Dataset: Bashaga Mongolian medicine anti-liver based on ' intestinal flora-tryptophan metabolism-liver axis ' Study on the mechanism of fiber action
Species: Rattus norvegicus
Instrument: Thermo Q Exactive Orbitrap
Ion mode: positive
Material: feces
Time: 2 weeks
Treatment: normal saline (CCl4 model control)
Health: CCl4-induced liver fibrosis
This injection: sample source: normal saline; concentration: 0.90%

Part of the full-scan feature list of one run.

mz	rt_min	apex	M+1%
391.1839	1.46	4.5e5	-
201.0872	1.46	4.4e5	-
247.1654	1.46	4.2e5	-
243.1342	1.46	4.2e5	-
258.1451	1.46	4.0e5	-
233.1497	1.46	3.9e5	-
278.1239	1.46	3.9e5	-
337.1601	1.46	3.9e5	-
274.1037	1.46	3.9e5	-
204.1539	1.46	3.9e5	-
249.1448	1.46	3.8e5	-
217.1185	1.46	3.8e5	-
317.1457	1.46	3.6e5	-
174.0877	1.46	3.6e5	-
152.1244	1.46	3.5e5	-
292.1401	1.46	3.5e5	-
335.1451	1.46	3.5e5	-
305.1455	1.46	3.5e5	-
137.6101	1.46	3.4e5	-
217.0823	1.46	3.3e5	-
222.0543	1.46	3.1e5	-
222.1344	1.46	3.0e5	-
287.1354	1.46	2.9e5	-
306.1551	1.46	2.6e5	-
184.0720	1.50	2.0e6	-
148.1383	1.50	1.9e6	-
231.1706	1.50	1.7e6	-
219.0978	1.50	1.6e6	-
148.1270	1.50	1.6e6	-
190.1076	1.50	1.5e6	-
559.0961	1.50	1.2e6	-
131.1182	1.50	1.1e6	-
184.0608	1.50	9.1e5	-
146.1542	1.50	8.7e5	-
365.2400	1.50	7.7e5	-
142.0865	1.50	6.9e5	-
308.1273	1.50	6.8e5	-
101.0603	1.50	6.8e5	-
216.0982	1.50	6.7e5	-
128.6231	1.50	6.2e5	-
